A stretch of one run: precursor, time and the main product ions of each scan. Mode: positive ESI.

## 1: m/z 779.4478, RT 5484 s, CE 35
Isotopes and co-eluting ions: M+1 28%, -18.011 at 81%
-----
762.4841,4
761.5149,62
760.6592,10
733.5442,6
721.5035,2
719.4919,5
537.4525,4
508.3993,2
409.2936,100
392.3114,5
391.4555,4
374.4611,2
364.4353,5
335.0978,2
-----

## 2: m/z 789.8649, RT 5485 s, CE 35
-----
773.4492,9
772.5969,22
771.5751,100
755.0120,20
753.5973,19
745.4649,24
744.3683,8
743.6221,12
733.3578,15
731.4689,13
727.8604,12
715.3836,13
655.5610,9
635.5624,14
599.6790,12
597.7939,9
563.7912,14
544.4490,9
-----

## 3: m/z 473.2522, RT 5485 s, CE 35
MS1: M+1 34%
-----
455.3385,100
454.4783,48
437.2353,59
421.3791,37
419.2921,29
403.4318,46
399.2583,26
391.3444,27
375.2916,33
367.3530,28
331.2532,33
329.2905,28
311.3214,28
296.2548,32
273.2809,29
269.2307,28
245.2081,27
193.1705,32
-----

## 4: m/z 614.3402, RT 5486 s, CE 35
-----
598.7247,20
597.6946,45
596.5244,95
595.4438,100
586.7051,28
583.2738,23
578.4043,26
569.7823,26
568.7187,24
567.8350,42
555.5576,23
554.7534,19
551.5723,19
545.4268,17
530.7052,24
425.3299,17
365.4238,20
295.2561,20
-----

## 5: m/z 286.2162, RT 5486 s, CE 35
-----
269.3190,20
268.2412,100
257.2120,15
202.1700,19
201.1857,8
184.1513,10
172.1459,10
170.1045,7
162.1078,9
158.0649,26
157.0771,21
156.1027,10
142.0755,9
132.0614,20
130.9967,18
130.0384,44
106.9694,8
106.1114,9
-----

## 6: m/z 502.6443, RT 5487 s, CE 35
-----
485.5688,54
484.9270,49
484.1903,84
475.2424,22
471.5774,35
466.4420,44
447.5091,26
444.8569,21
427.3776,24
389.4366,62
387.3995,21
337.3347,17
335.3687,17
331.1848,100
316.1950,24
275.1913,68
260.7611,21
221.1634,28
-----

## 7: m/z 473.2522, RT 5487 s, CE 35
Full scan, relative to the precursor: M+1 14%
-----
455.3393,100
454.5024,65
437.3867,63
403.3307,46
393.3464,46
381.3745,53
363.3098,44
353.3013,41
340.2768,50
339.3659,42
315.3186,40
314.2939,47
296.2893,52
286.2633,39
273.2769,38
247.1659,39
245.0530,56
193.1115,52
-----

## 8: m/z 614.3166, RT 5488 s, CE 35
-----
598.4432,37
597.5207,46
596.5798,100
595.4410,89
585.7552,18
583.5455,23
579.6111,17
577.2671,17
568.3218,28
567.4595,41
554.7895,52
553.7186,16
533.6643,25
516.5219,16
510.3022,17
473.3298,20
394.4443,16
277.1355,22
-----

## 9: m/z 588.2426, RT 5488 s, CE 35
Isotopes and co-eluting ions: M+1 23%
-----
571.2607,29
570.4313,64
569.5290,100
559.6163,17
542.4042,21
541.6465,16
539.0914,29
527.5892,12
515.3663,11
513.2576,12
485.1746,18
439.3578,10
419.2923,11
369.2059,13
357.2753,15
325.2911,11
259.2702,12
221.1394,33
-----

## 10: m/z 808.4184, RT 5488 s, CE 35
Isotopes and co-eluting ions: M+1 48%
-----
792.6026,41
791.4573,100
773.4485,4
747.4607,4
734.1870,5
717.7019,6
716.6385,16
680.1295,6
663.4474,7
662.5589,9
661.9397,9
647.5048,4
644.5201,7
541.4612,4
497.4249,5
330.3121,6
329.1950,5
274.2003,4
-----

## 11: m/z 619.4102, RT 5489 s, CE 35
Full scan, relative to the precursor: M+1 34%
-----
603.4963,19
602.4990,84
601.3791,100
587.5163,10
583.4266,9
576.6479,24
575.8050,7
574.5801,10
548.4909,6
522.4283,6
447.4426,9
426.4254,38
425.3242,93
424.4979,10
422.9409,10
411.3757,12
410.4307,16
409.3735,31
-----

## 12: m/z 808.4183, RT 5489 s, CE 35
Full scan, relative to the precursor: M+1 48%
-----
792.5178,30
791.4510,100
773.4072,4
747.5178,3
734.4720,7
717.6395,4
716.4789,18
680.2984,6
663.4879,5
662.4866,11
661.7410,7
644.5831,6
541.3864,5
516.4507,3
496.5026,3
413.4141,3
329.2467,5
274.0528,5
-----

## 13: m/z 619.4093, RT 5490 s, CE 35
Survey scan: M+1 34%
-----
611.1722,5
603.6389,5
602.5432,55
601.3715,100
587.5286,10
584.4404,5
583.3912,7
576.5219,14
575.7873,5
573.3886,5
559.4548,8
426.3184,18
425.3098,62
424.4888,20
423.3843,26
410.4078,12
409.2620,29
341.1102,6
-----

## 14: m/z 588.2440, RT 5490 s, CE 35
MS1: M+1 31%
-----
571.7342,22
570.9395,62
570.3046,100
569.4924,75
559.3837,22
555.2863,21
552.7617,30
551.5079,18
542.2020,34
538.9854,41
529.8188,16
499.3232,23
485.4697,20
484.8038,17
341.1978,15
289.3322,27
275.0993,26
221.0739,47
-----

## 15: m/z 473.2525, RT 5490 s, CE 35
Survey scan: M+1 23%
-----
456.4529,61
455.3900,60
381.3121,62
353.3592,42
340.2585,100
339.1149,68
315.3173,77
314.2559,61
311.2530,63
297.2392,60
296.2415,67
287.2304,60
286.2567,50
273.1451,55
245.1053,70
227.2194,49
217.1524,44
193.0839,80
-----

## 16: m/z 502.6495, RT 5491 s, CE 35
-----
485.2306,92
484.3358,87
471.4304,18
470.3403,21
445.5370,20
415.2010,16
398.3875,22
389.4748,43
387.3824,18
364.3107,22
363.1354,15
335.2191,18
334.3294,21
318.8229,14
285.2261,15
275.0426,100
273.2911,20
221.1706,28
-----

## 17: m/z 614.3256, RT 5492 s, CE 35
-----
605.2925,34
598.5218,43
597.5474,59
596.4547,88
595.5494,100
583.1867,30
581.9775,28
578.7294,30
569.3292,31
568.4437,25
567.6580,43
531.0771,36
530.2298,33
521.5642,33
483.3154,51
464.3383,25
444.6938,25
357.3887,26
-----

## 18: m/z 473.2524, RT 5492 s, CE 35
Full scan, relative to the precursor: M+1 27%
-----
381.3636,69
368.2620,50
363.3307,49
340.3138,96
339.3920,71
315.2787,81
314.2302,81
311.2111,60
297.2282,74
296.2215,85
287.2335,68
286.2148,55
273.1964,68
248.1771,62
245.1318,67
217.2024,54
203.1416,55
193.1775,100
-----

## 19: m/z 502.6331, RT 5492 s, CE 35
-----
493.0421,11
485.2873,58
484.3056,100
470.8264,12
461.5557,14
453.1761,14
452.2300,10
447.5387,14
435.4883,18
427.6922,14
389.3618,48
369.3359,12
367.3892,13
331.3310,36
275.1111,42
273.1453,16
247.1586,10
221.0624,31
-----

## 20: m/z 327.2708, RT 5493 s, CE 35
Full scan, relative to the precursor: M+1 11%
-----
310.2736,100
309.2440,95
300.3149,7
291.2393,5
282.1667,5
281.2145,5
268.2601,7
250.1464,5
249.2009,11
228.1974,5
227.0191,5
214.1692,5
213.1026,9
155.0695,6
143.0202,8
128.9879,8
111.1357,5
109.0556,5
-----

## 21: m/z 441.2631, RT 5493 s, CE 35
-----
424.2521,20
423.3351,46
422.4035,13
407.3423,100
406.2961,8
405.3715,8
395.3220,7
385.8198,5
381.3256,4
377.3717,4
368.0424,9
367.2242,7
315.1577,11
311.1866,4
296.7128,6
239.1455,4
237.1203,6
193.0483,4
-----

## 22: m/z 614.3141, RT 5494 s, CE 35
-----
597.2771,23
596.4009,100
595.5294,86
583.6009,14
578.7358,17
568.8090,22
565.4482,15
554.3771,15
530.9568,16
524.9688,16
509.4662,14
464.4125,13
425.4080,15
380.7387,20
378.4241,13
363.9413,13
326.9953,13
282.0375,16
-----

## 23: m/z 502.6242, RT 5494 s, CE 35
-----
485.3665,52
484.1778,100
473.5159,19
470.4096,35
459.5116,14
447.4310,19
445.3964,24
443.2516,15
442.3748,15
389.3836,66
383.4638,14
337.3101,12
335.1360,12
331.3225,43
275.2706,62
267.1617,12
247.0764,14
221.1206,22
-----

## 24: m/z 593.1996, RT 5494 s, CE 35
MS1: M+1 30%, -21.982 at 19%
-----
575.2844,18
574.5192,8
561.3123,10
549.1962,2
543.2468,4
535.5089,3
533.5169,3
525.1888,6
524.1221,100
504.0524,2
345.0589,10
316.1978,2
-----

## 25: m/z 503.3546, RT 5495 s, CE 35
-----
485.3268,100
447.3646,9
443.2099,12
441.4504,8
429.3712,10
427.3902,19
415.3274,9
389.3891,17
387.4291,7
373.2852,13
371.3079,10
369.3669,7
335.3271,7
331.3981,16
327.2555,6
311.1440,9
295.0027,7
281.1611,11
-----

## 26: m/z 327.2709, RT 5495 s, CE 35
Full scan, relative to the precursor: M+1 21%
-----
310.2794,100
309.2293,77
300.3207,8
291.2532,5
286.2670,4
282.1739,7
281.1939,7
268.2673,4
249.1912,10
228.2195,4
227.2177,7
214.1441,4
213.0710,6
155.0291,5
142.9891,5
128.9991,7
123.0949,4
111.0681,4
-----

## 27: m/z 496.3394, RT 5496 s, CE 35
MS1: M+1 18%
-----
479.4042,7
478.4211,100
184.0529,32
-----

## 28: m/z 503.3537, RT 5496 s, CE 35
-----
494.1163,7
485.2282,100
471.3358,12
467.1357,16
457.2910,15
445.4891,27
443.3400,9
427.4236,8
415.1243,8
389.4585,24
373.2006,6
371.1611,5
357.0576,6
335.2383,7
330.8763,9
281.1479,13
276.2245,6
273.2983,11
-----

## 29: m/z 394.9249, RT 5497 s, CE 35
-----
386.2902,12
377.2749,100
376.4076,85
367.2614,11
359.0494,50
358.3939,15
351.1947,10
349.3006,42
348.2987,70
337.2944,18
336.2781,18
307.2621,19
306.3079,9
302.2996,11
293.2133,10
275.1844,21
257.2130,28
223.2280,10
-----

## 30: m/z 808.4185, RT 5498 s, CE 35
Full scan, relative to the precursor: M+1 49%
-----
791.5977,20
790.4567,100
746.5958,4
733.4366,8
716.5736,3
715.5157,16
679.1862,7
661.5201,11
646.3843,5
643.5552,4
558.4155,4
540.4341,4
520.3010,3
517.3799,3
515.4191,5
496.6055,3
329.1631,8
274.1127,4
-----

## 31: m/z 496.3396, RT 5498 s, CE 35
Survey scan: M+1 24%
-----
479.3825,3
478.4715,100
477.8689,10
184.0261,34
-----

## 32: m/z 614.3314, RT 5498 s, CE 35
-----
597.5242,21
596.3677,65
595.5464,100
586.7574,17
584.2923,16
570.4875,24
568.6454,17
567.7556,35
545.5798,16
539.2121,16
526.4623,14
515.3950,18
483.1466,24
479.6692,20
441.1613,31
395.2250,14
367.2758,24
293.8093,15
-----

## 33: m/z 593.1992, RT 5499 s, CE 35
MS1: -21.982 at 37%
-----
583.7857,2
575.3984,20
574.6307,14
561.2861,15
547.4183,3
543.1552,6
533.3207,3
525.2957,4
524.1349,100
463.3546,3
345.0213,6
-----

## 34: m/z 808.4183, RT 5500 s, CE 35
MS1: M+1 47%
-----
791.4612,25
790.4188,100
772.4932,3
733.3941,9
716.5876,3
715.4459,17
679.1863,7
661.4183,16
646.5637,3
643.4958,6
558.4191,3
540.3958,6
520.3829,3
517.4160,3
515.4602,5
483.4978,3
329.3807,7
274.3095,3
-----

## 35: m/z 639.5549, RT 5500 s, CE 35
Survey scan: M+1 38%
-----
621.4785,100
620.4372,17
611.6139,11
608.9564,8
607.5058,9
603.2054,8
594.2899,11
565.1710,11
551.4859,9
527.6065,8
459.1459,9
406.9030,32
397.3102,8
389.3594,35
388.4604,10
387.2848,16
371.4598,12
369.3737,10
-----

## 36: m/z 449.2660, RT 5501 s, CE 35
-----
432.3976,6
431.3355,100
430.5063,21
417.2363,9
413.2191,5
403.4290,14
397.1940,5
391.4505,19
390.4384,9
389.3610,12
387.4445,8
377.4489,5
375.4207,5
361.3832,10
349.0477,13
347.3554,5
337.3588,34
277.3441,9
-----

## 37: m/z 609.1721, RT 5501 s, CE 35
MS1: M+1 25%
-----
591.3845,23
590.6961,19
577.3458,7
567.3450,3
564.4424,4
562.8154,4
559.2377,6
552.5472,9
551.7355,3
550.5030,4
548.5650,6
540.0582,100
496.2488,3
479.3339,3
405.2726,3
383.2205,3
365.3334,3
351.1987,3
-----

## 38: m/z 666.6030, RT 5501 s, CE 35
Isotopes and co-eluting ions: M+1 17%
-----
649.7147,42
648.6109,100
634.4539,19
630.7796,11
620.4759,24
612.3862,10
610.2957,32
608.4479,28
602.4529,10
585.5793,10
582.6027,15
579.3619,18
525.5517,27
524.5529,11
522.5432,11
501.7875,15
450.2249,10
424.3938,20
-----

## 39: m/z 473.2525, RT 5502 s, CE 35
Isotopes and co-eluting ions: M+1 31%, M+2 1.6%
-----
457.3899,100
456.4964,46
382.4217,59
354.3076,45
341.3162,92
340.2128,66
316.2416,48
315.2486,77
298.2079,45
297.2628,93
287.1640,56
274.1170,45
270.1729,53
248.1534,45
246.2326,71
245.1990,51
228.2389,49
193.0217,69
-----

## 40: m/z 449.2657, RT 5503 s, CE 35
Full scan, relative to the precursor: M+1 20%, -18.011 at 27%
-----
431.3652,100
430.4090,29
421.4848,6
419.5151,5
415.3294,5
413.2659,7
408.0898,7
404.0363,5
403.2321,7
391.3514,19
390.2945,8
389.2177,16
364.3081,7
363.3777,5
349.2930,6
337.2979,27
306.9962,8
277.2530,8
-----

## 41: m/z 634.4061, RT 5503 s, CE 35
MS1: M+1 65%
-----
624.9987,5
616.6907,57
616.0621,12
615.4001,15
599.3444,3
598.4064,3
591.2849,13
589.4155,3
575.5096,6
574.6006,5
573.7348,3
514.2080,3
500.9072,3
493.5187,100
407.4374,8
353.3603,6
313.2602,27
237.0209,3
-----

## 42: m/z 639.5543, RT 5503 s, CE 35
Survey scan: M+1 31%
-----
622.4426,16
621.5000,100
620.5622,17
611.6741,32
579.1259,18
491.4442,8
467.5736,10
430.1955,10
407.0215,37
389.4135,54
387.2317,26
371.3438,14
369.3391,16
341.0314,12
335.1980,9
303.2126,8
233.0258,8
204.9673,13
-----

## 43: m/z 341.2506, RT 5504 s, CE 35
-----
323.2338,100
313.3312,3
305.2711,6
295.3486,2
247.0927,12
245.2819,2
233.0635,3
229.0781,13
228.0695,5
215.1389,3
183.0364,3
173.0155,4
167.1131,2
165.0242,3
159.0634,2
142.9709,3
135.1432,3
121.1350,3
-----

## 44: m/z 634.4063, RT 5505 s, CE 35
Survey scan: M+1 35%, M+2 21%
-----
617.3379,7
616.5749,70
615.7081,25
603.5743,3
597.5598,2
591.3746,13
587.3104,3
583.7687,4
573.4753,7
536.5542,3
535.2376,3
493.4935,100
490.8658,3
437.2870,3
407.4131,11
313.2785,22
282.2795,13
237.2209,3
-----

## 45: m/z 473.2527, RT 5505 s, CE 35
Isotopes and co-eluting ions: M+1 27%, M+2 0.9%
-----
457.3758,89
382.3885,55
369.3710,41
341.2553,77
340.2615,89
316.2523,44
315.2386,100
312.2644,41
298.2751,43
297.2886,73
287.3064,65
273.2000,40
248.1869,47
247.2338,40
246.2131,55
217.1454,39
194.1390,40
193.1101,58
-----

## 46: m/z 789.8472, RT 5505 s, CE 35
-----
772.5994,24
771.4291,100
760.6709,12
757.9318,8
753.5552,9
745.8249,15
731.0690,10
729.5471,16
715.2454,14
671.2104,7
627.7592,14
599.3155,10
589.5092,10
583.7440,7
464.2390,8
460.7693,9
441.5399,9
303.0829,10
-----

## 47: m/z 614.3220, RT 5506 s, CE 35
-----
597.4286,18
596.4328,73
595.6117,100
593.9340,19
581.4052,16
579.3034,21
569.4455,39
539.4780,19
527.2755,16
510.0090,23
487.4066,25
484.3952,19
483.3223,22
481.3798,17
453.4352,18
425.4380,17
410.2769,23
377.9755,17
-----

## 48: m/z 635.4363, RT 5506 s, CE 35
-----
617.5956,27
616.5392,44
603.3839,5
599.4136,2
592.3365,5
591.3550,10
575.5618,4
573.2954,2
537.5804,2
494.5251,20
493.4502,73
448.6686,3
425.3141,100
409.4133,3
407.4224,5
406.7216,4
378.3801,3
-----

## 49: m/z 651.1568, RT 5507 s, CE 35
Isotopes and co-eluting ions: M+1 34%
-----
633.5156,20
632.5206,16
619.5112,17
618.3547,19
615.3780,3
591.5160,3
590.7836,3
586.6428,3
577.4305,3
565.2141,6
519.1633,69
509.5027,4
475.1061,4
433.2580,4
424.3888,7
423.3926,5
403.2369,5
271.0565,100
-----

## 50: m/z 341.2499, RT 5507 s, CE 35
-----
323.2556,100
313.3667,4
305.3023,7
299.2511,3
295.1970,3
247.1269,15
243.2773,3
233.1307,3
229.1479,16
228.1087,8
215.0330,4
172.9597,4
169.1813,3
167.0753,3
165.1456,5
159.0994,3
152.0621,3
142.9845,3
-----

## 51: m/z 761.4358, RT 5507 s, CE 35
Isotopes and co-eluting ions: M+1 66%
-----
745.5923,5
744.6109,13
743.5862,9
726.7311,2
564.4948,2
563.4653,3
435.4967,2
410.3049,37
409.2741,100
392.4114,4
391.2427,3
365.3516,2
364.4117,2
-----

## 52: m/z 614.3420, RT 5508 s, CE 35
-----
597.5178,28
596.8719,38
596.1688,100
595.3930,93
581.5773,40
577.5029,26
570.5064,32
569.3809,41
568.3109,34
567.4659,26
555.5219,28
553.3395,49
539.3906,26
514.7707,34
481.4285,27
385.4736,30
383.1676,34
311.1355,30
-----

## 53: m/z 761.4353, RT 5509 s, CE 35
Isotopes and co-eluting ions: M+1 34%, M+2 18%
-----
744.5928,3
743.6758,10
742.9372,7
563.4995,4
434.3560,4
409.2907,100
392.2114,3
391.3529,4
364.2866,4
-----

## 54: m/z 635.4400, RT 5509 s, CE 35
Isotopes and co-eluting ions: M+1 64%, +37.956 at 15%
-----
617.4713,23
616.5948,37
598.7097,3
592.5536,3
591.4106,9
573.4722,2
551.3555,2
494.4675,21
493.4583,58
425.2675,100
409.3211,2
407.4316,5
378.2650,3
313.3915,11
282.2925,7
237.2049,3
-----

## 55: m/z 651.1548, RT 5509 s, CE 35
-----
633.6089,18
632.5217,12
619.4658,8
618.4822,10
617.8174,7
614.9600,3
593.6453,3
590.5731,2
567.4498,2
565.2195,10
562.5042,2
519.1608,67
475.1825,4
433.1144,10
424.4812,14
423.3932,8
308.9426,2
271.0557,100
-----

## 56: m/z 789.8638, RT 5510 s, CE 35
-----
772.7425,19
771.5760,100
753.3026,13
745.6059,21
731.8748,12
730.1808,13
729.5357,14
664.5261,10
627.9136,14
593.5240,11
575.1973,14
567.6823,16
511.4459,16
483.4451,11
455.5375,12
441.4119,12
371.3467,13
367.3651,12
-----

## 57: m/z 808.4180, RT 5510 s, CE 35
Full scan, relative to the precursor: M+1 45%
-----
790.5230,100
789.8325,17
762.6551,4
746.4780,4
733.4711,11
715.5861,14
687.5283,4
679.2068,5
661.4696,12
646.5933,4
643.4711,6
612.5162,4
558.4636,5
540.4884,3
496.5790,3
457.5219,3
329.2231,6
274.1438,4
-----

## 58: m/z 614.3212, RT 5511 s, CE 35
-----
596.6181,62
595.7688,100
595.1100,24
582.1432,18
577.1581,17
571.5121,15
569.4080,13
568.2348,24
555.4629,19
553.1669,33
551.4145,14
546.5609,14
539.4131,15
482.9314,24
467.1916,19
425.2628,27
348.2975,14
283.2969,16
-----

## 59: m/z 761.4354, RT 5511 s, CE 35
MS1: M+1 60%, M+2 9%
-----
743.5538,10
742.5362,4
717.6699,2
563.5887,2
409.3054,100
392.3779,2
391.2231,6
380.4485,3
364.2934,2
-----

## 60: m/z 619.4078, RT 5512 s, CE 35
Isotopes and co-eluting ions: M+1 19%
-----
602.4813,9
601.3903,100
600.4829,58
587.5118,11
583.5133,27
582.6129,11
573.3007,14
559.4543,12
531.2619,13
526.0601,8
477.5101,13
462.5323,7
432.6997,7
425.2977,77
423.3472,12
409.2881,37
288.3317,10
269.1607,8
-----

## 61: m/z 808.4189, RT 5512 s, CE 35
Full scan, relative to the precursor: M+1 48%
-----
790.5600,100
789.8110,22
772.4761,5
746.5668,5
733.6396,7
715.3727,10
687.4761,7
679.5827,5
678.9355,5
661.5449,19
647.5740,4
646.7070,4
643.5705,7
560.6851,5
517.2449,4
496.4988,8
483.4053,4
329.3402,6
-----

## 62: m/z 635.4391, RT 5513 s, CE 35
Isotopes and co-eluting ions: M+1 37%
-----
618.4599,10
617.4669,18
592.4860,3
590.9021,2
577.6063,3
547.4163,3
495.4205,5
494.4400,16
426.4009,30
425.3315,100
-----

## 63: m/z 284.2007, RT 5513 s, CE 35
-----
267.2295,17
266.2320,65
256.2771,62
249.2382,7
248.2981,50
242.2268,7
200.1185,15
198.1398,5
186.1652,15
185.0761,7
184.1688,7
182.1351,5
172.1375,9
168.1400,6
158.1014,12
157.0424,100
155.9764,36
130.0114,28
-----

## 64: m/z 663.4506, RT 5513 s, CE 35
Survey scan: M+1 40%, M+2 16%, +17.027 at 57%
-----
645.5634,17
644.7878,6
627.4541,3
619.5219,5
617.5756,3
613.5918,3
607.5220,100
606.9120,19
605.7070,7
604.7816,7
603.5734,7
601.3965,3
551.4308,65
547.5390,3
519.4322,6
495.4444,10
491.3458,5
401.2485,3
-----

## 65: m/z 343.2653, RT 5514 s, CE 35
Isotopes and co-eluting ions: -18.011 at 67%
-----
326.3674,12
325.3291,100
315.3830,4
307.3204,8
301.2334,11
297.2898,3
284.2837,20
283.2382,7
259.2517,4
245.2600,4
243.1443,9
233.1071,4
205.0546,6
200.1372,4
198.9386,6
186.1985,5
175.1688,3
108.9832,4
-----

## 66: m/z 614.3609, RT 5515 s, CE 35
-----
605.4130,17
597.3387,35
596.3625,100
595.3632,81
578.6390,32
573.0596,19
572.1778,17
569.3386,21
568.6345,23
567.8207,34
565.0917,18
555.4640,16
550.1789,19
458.7180,16
457.4772,15
385.2568,16
368.0565,16
283.1562,18
-----

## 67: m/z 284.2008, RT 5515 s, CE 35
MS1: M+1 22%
-----
267.1607,19
266.1665,56
256.2045,59
254.2411,10
249.1997,7
248.1868,39
242.2491,7
200.0903,15
199.1049,11
186.0716,10
185.1439,7
184.1108,6
172.0420,9
170.1104,8
158.0373,13
157.0386,100
156.0619,29
129.9674,21
-----

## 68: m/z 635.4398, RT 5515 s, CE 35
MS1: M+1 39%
-----
619.3657,2
618.3911,10
617.5057,14
600.4509,2
495.5315,2
494.4489,16
426.4050,31
425.2825,100
-----

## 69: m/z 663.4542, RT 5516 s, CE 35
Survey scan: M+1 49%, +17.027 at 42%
-----
654.7736,3
645.7690,11
644.8667,10
618.4551,2
607.4739,100
603.4306,5
601.5304,3
589.4592,4
575.7494,2
551.4290,49
547.5119,3
536.3484,3
519.4965,4
505.4493,2
495.3373,9
481.3824,3
451.3500,3
392.1894,2
-----

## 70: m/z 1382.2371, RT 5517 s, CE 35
-----
1337.9912,47
1337.3508,49
1202.6272,56
1182.6915,38
1127.6814,29
1002.2283,75
957.0072,48
870.4945,25
625.2067,100
-----

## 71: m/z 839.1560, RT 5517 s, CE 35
-----
822.6520,12
821.5195,48
820.5276,91
793.5901,11
778.6549,20
763.6927,33
741.9241,13
710.5145,20
709.3849,100
697.9496,14
692.3928,22
691.2557,17
687.3792,15
677.6269,42
662.5038,13
532.5928,15
531.5200,47
513.5193,17
-----

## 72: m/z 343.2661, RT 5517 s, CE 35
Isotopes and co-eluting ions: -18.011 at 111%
-----
326.2598,7
325.2966,100
324.2857,24
314.3596,5
307.3628,3
301.2581,7
284.2936,15
283.2179,9
259.1198,7
245.2759,3
243.2419,6
233.2563,3
213.2154,3
205.0395,6
199.1205,7
186.2071,3
175.1618,4
146.9942,3
-----

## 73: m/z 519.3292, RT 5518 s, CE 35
-----
502.7082,16
501.4462,67
500.7535,38
491.2636,14
488.2364,95
487.1956,100
483.4788,9
475.2431,11
473.2520,14
461.5552,29
459.3472,35
445.3698,9
434.9026,13
432.2479,38
431.2710,60
347.2891,8
281.1926,11
271.2023,23
-----

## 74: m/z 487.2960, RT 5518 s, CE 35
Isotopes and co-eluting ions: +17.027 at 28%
-----
469.3647,24
468.3177,8
459.1539,2
455.0687,4
441.2597,6
431.2564,100
427.3104,5
426.3519,2
423.3665,2
399.4246,6
375.1870,53
361.3170,3
357.1622,4
333.3297,2
316.7396,2
311.2115,4
-----

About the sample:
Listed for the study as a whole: Petroselinum crispum, blank sample
Acquired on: LTQ-FT (Thermo Fisher Scientific)
Run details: organism: Petroselinum crispum; cultivar: Paramount; treatment: cultivation shelf grown; tissue: root
Title: LC-MS analysis of parsley
Accession: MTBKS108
